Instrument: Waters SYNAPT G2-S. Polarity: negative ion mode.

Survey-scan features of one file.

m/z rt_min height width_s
162.023 6.29 4.9e3 38
267.124 6.29 4.3e3 17
487.218 6.29 3.8e3 21
475.218 6.29 3.1e3 33
457.170 6.29 2.7e3 37
241.145 6.29 2.4e3 25
387.166 6.35 6.9e4 16
273.171 6.35 2.2e4 16
327.145 6.35 9.3e3 16
581.261 6.35 8.4e3 12
425.182 6.35 5.7e3 29
455.153 6.35 4.3e3 29
271.191 6.35 4.3e3 24
405.177 6.35 3.8e3 21
503.249 6.35 3.4e3 34
397.187 6.35 3.2e3 21
537.234 6.35 3.0e3 21
583.313 6.35 2.9e3 16
409.112 6.35 2.1e3 29
481.245 6.43 7.9e5 21
352.086 6.43 3.2e5 13
272.130 6.43 7.2e4 13
549.232 6.43 3.3e4 17
511.255 6.43 1.5e4 17
165.092 6.43 9.0e3 29
507.209 6.43 8.5e3 33
453.175 6.43 6.8e3 17
464.302 6.43 6.8e3 29
341.124 6.43 6.7e3 25
377.218 6.43 5.8e3 24
257.176 6.43 3.3e3 17
462.285 6.43 3.2e3 41
531.282 6.43 3.1e3 33
359.171 6.43 2.5e3 25
469.170 6.43 2.2e3 58
407.280 6.49 1.9e4 33
269.139 6.49 6.2e3 17
403.197 6.49 5.5e3 29
413.201 6.49 4.4e3 17
463.255 6.49 3.7e3 17
417.177 6.49 3.2e3 24
519.185 6.49 2.5e3 21
627.338 6.49 2.1e3 25
259.155 6.49 2.0e3 22
479.229 6.57 5.0e5 17
389.182 6.57 2.3e5 17
525.271 6.57 1.4e5 17
329.161 6.57 9.4e4 17
343.140 6.57 3.1e4 24
640.334 6.57 2.7e4 29
624.339 6.57 2.3e4 17
411.164 6.57 1.3e4 17
629.354 6.57 1.2e4 17
407.192 6.57 7.2e3 17
411.127 6.57 6.7e3 21
331.140 6.57 5.5e3 33
167.108 6.57 5.4e3 24
379.213 6.57 4.7e3 29
646.320 6.57 3.8e3 13
473.239 6.57 3.7e3 22
427.161 6.57 3.3e3 25
423.165 6.57 2.9e3 33
461.276 6.57 2.4e3 21
181.124 6.57 2.3e3 17
313.165 6.57 2.1e3 24
533.296 6.57 2.0e3 41
467.192 6.63 6.3e4 17
505.265 6.63 6.2e4 17
433.208 6.63 4.5e4 13
429.213 6.63 1.4e4 25
215.129 6.63 1.2e4 16
413.181 6.63 1.0e4 29
523.255 6.63 1.0e4 17
527.248 6.63 9.9e3 21
483.259 6.63 9.2e3 25
581.260 6.63 7.7e3 29
509.275 6.63 6.9e3 38
366.101 6.63 6.7e3 34
269.176 6.63 6.4e3 33
507.223 6.63 5.2e3 16
367.212 6.63 4.0e3 21
488.193 6.63 3.6e3 29
485.238 6.63 3.5e3 29
435.166 6.63 2.5e3 33
237.113 6.63 2.5e3 21
551.246 6.63 2.4e3 38
415.197 6.72 3.5e4 34
427.197 6.72 3.0e4 16
526.248 6.72 1.6e4 16
441.176 6.72 1.3e4 16
319.140 6.72 1.3e4 21
249.112 6.72 7.5e3 25
643.372 6.72 6.9e3 16
437.180 6.72 5.4e3 33
405.213 6.72 5.2e3 25
281.140 6.72 3.8e3 33
581.297 6.72 3.5e3 21
495.185 6.72 3.3e3 29
443.192 6.72 3.2e3 67
530.267 6.72 2.6e3 41
315.181 6.72 2.3e3 87
435.223 6.78 3.9e4 25
592.349 6.78 2.4e4 12
271.155 6.78 1.9e4 17
481.208 6.78 1.5e4 12
225.113 6.78 8.1e3 24
583.312 6.78 8.1e3 16
457.207 6.78 7.1e3 33
293.138 6.78 3.6e3 12
532.313 6.78 3.3e3 29
391.233 6.78 2.9e3 25
441.140 6.78 2.5e3 29
407.280 6.84 4.5e4 16
565.301 6.84 2.0e4 16
227.129 6.84 1.8e4 21
625.359 6.84 7.8e3 21
419.192 6.84 7.8e3 12
297.182 6.84 7.0e3 16
611.344 6.84 6.7e3 29
333.207 6.84 5.7e3 25
587.285 6.84 4.1e3 16
355.249 6.84 3.4e3 21
497.276 6.84 3.2e3 34
437.219 6.84 2.5e3 24
567.281 6.84 2.3e3 29
441.249 6.84 2.1e3 41
349.202 6.84 1.9e3 16
567.317 6.92 6.1e5 17
331.176 6.92 6.0e4 17
511.218 6.92 3.3e4 21
613.359 6.92 2.5e4 17
463.234 6.92 2.2e4 13
467.265 6.92 1.9e4 17
446.291 6.92 1.8e4 13
367.140 6.92 1.1e4 16
495.223 6.92 1.0e4 21
430.180 6.92 6.6e3 16
213.149 6.92 5.1e3 17
459.223 6.92 5.1e3 46
431.228 6.92 5.1e3 25
399.163 6.92 4.8e3 21
515.285 6.92 4.0e3 25
302.142 6.92 3.8e3 17
397.186 6.92 3.6e3 16
493.244 6.92 3.6e3 21
343.176 6.92 3.5e3 17
641.353 6.92 2.9e3 38
514.275 6.92 2.8e3 25
401.219 6.92 2.5e3 17
531.221 6.92 2.4e3 33
232.059 6.92 2.2e3 24
497.201 6.92 2.1e3 38
499.291 6.92 1.9e3 46
511.291 6.98 2.6e5 17
417.213 6.98 1.3e5 17
624.339 6.98 3.4e4 21
367.158 6.98 3.4e4 21
469.227 6.98 1.8e4 22
439.195 6.98 1.7e4 17
579.278 6.98 1.4e4 25
389.181 6.98 1.2e4 22
257.176 6.98 1.0e4 22
229.145 6.98 9.0e3 22
441.212 6.98 8.3e3 25
443.228 6.98 5.3e3 46
241.145 6.98 3.8e3 32
299.186 6.98 3.1e3 62
528.264 7.06 5.2e4 17
345.156 7.06 4.1e4 12
627.375 7.06 3.7e4 17
391.197 7.06 3.2e4 22
267.124 7.06 3.1e4 25
509.239 7.06 2.2e4 17
175.025 7.06 2.2e4 17
461.239 7.06 2.0e4 17
193.035 7.06 1.4e4 17
413.143 7.06 1.1e4 12
113.024 7.06 1.1e4 51
487.254 7.06 9.6e3 17
550.245 7.06 8.9e3 21
483.222 7.06 3.5e3 34
465.250 7.12 3.8e5 17
533.237 7.12 3.0e4 25
413.218 7.12 2.0e4 17
455.228 7.12 1.4e4 17
211.134 7.12 4.8e3 17
539.286 7.12 3.1e3 29
437.142 7.12 2.6e3 13
517.300 7.12 2.5e3 29
477.210 7.12 2.5e3 22
457.244 7.12 2.2e3 41
509.276 7.20 7.1e4 16
607.348 7.20 1.4e4 20
463.255 7.20 5.3e3 16
345.192 7.20 3.1e3 29
353.233 7.20 2.3e3 34
433.244 7.20 2.0e3 20
471.242 7.26 9.9e5 17
369.174 7.26 1.7e5 12
448.306 7.26 6.0e4 24
493.224 7.26 5.6e4 25
511.254 7.26 1.6e4 20
185.118 7.26 5.3e3 16
553.300 7.26 4.6e3 25
410.200 7.26 4.1e3 20
253.144 7.26 3.3e3 37
495.260 7.26 2.3e3 42
245.067 7.26 2.0e3 24
446.291 7.32 3.6e5 20
567.317 7.32 4.2e4 12
514.278 7.32 3.3e4 15
419.228 7.32 1.9e4 15
421.226 7.32 1.3e4 29
253.181 7.32 8.3e3 24
389.269 7.32 6.2e3 17
325.202 7.32 3.5e3 20
237.149 7.32 3.0e3 15
467.227 7.32 2.5e3 29
347.208 7.32 2.0e3 15
321.169 7.32 1.9e3 20
489.270 7.40 3.1e4 12
611.379 7.40 1.2e4 17
265.144 7.40 8.1e3 17
224.062 7.40 6.9e3 33
445.243 7.40 3.6e3 41
255.160 7.40 2.5e3 29
243.160 7.46 1.1e4 13
213.149 7.46 4.3e3 33
459.259 7.46 3.8e3 32
269.175 7.46 3.7e3 17
471.259 7.46 3.2e3 12
427.216 7.46 2.7e3 17
493.280 7.46 2.4e3 17
405.264 7.46 2.0e3 25
513.272 7.54 9.7e4 13
534.250 7.54 4.9e4 13
437.291 7.54 1.6e4 20
255.631 7.54 1.2e4 13
396.211 7.54 3.2e3 32
253.145 7.59 1.6e4 20
361.222 7.59 2.8e3 12
447.259 7.67 3.1e3 17
391.285 7.73 3.3e5 12
459.273 7.73 2.9e4 15
395.207 7.73 1.3e4 28
311.223 7.73 4.6e3 24
373.186 7.73 3.5e3 20
425.217 7.73 2.2e3 20
463.195 7.73 1.9e3 32
325.184 7.79 1.8e4 37
591.353 7.79 7.0e3 12
239.165 7.79 3.1e3 28
283.191 7.79 2.9e3 15
397.223 7.87 1.4e4 17
293.179 7.87 7.4e3 20
241.181 7.87 4.5e3 20
483.273 7.93 4.5e3 16
313.239 8.07 3.1e3 16
447.239 8.15 5.9e3 15
455.248 8.26 2.3e4 20
311.223 8.26 1.3e4 15
315.254 8.34 1.9e4 16
477.231 8.34 2.2e3 15
265.148 8.48 3.2e3 101
573.183 8.54 2.6e3 16
271.228 8.54 2.0e3 33
464.315 8.95 5.9e3 13
269.212 8.95 3.1e3 20
462.298 9.14 8.5e3 12
299.259 9.14 2.7e3 17
339.200 9.20 8.3e3 49
117.929 9.48 2.7e3 186
297.243 9.48 2.4e3 68
194.906 9.48 2.1e3 65
116.929 9.56 2.5e4 161
307.195 9.56 2.2e3 37
274.885 9.56 2.1e3 78
337.206 9.76 2.0e3 40
238.836 9.89 2.3e3 70
100.934 9.95 7.2e3 189
200.859 9.95 2.5e3 101
355.158 10.09 2.1e4 12
144.924 10.28 5.2e3 136
265.148 10.36 3.5e4 28
297.153 10.36 1.1e4 45
383.189 10.75 6.0e3 20
321.174 12.24 2.6e3 28
379.156 12.76 2.9e3 53
311.169 12.84 4.0e4 49
309.174 12.90 4.3e3 23
134.895 13.04 4.3e3 129
136.892 13.09 2.0e3 113
788.767 13.23 2.8e3 20
416.883 13.23 2.7e3 121
720.779 13.23 2.4e3 17
348.895 13.23 2.2e3 109
248.961 13.31 3.9e4 20
112.986 13.31 3.1e4 20
180.973 13.31 1.2e4 25
772.794 13.31 5.5e3 17
484.870 13.31 5.4e3 17
840.780 13.31 4.8e3 17
704.806 13.31 4.5e3 17
636.818 13.31 4.2e3 17
264.934 13.31 4.0e3 32
306.919 13.31 3.0e3 24
568.831 13.31 2.8e3 40
325.184 13.43 2.5e3 33
116.929 13.57 3.0e4 13
117.929 13.57 3.1e3 16
145.931 13.79 1.3e4 41
235.926 13.79 7.1e3 44
352.854 13.79 5.4e3 33
101.941 13.79 3.8e3 44
190.929 13.79 1.9e3 33
420.841 13.84 3.2e3 31
356.830 13.84 2.7e3 36
207.931 13.84 2.3e3 48
195.913 13.90 3.8e3 52
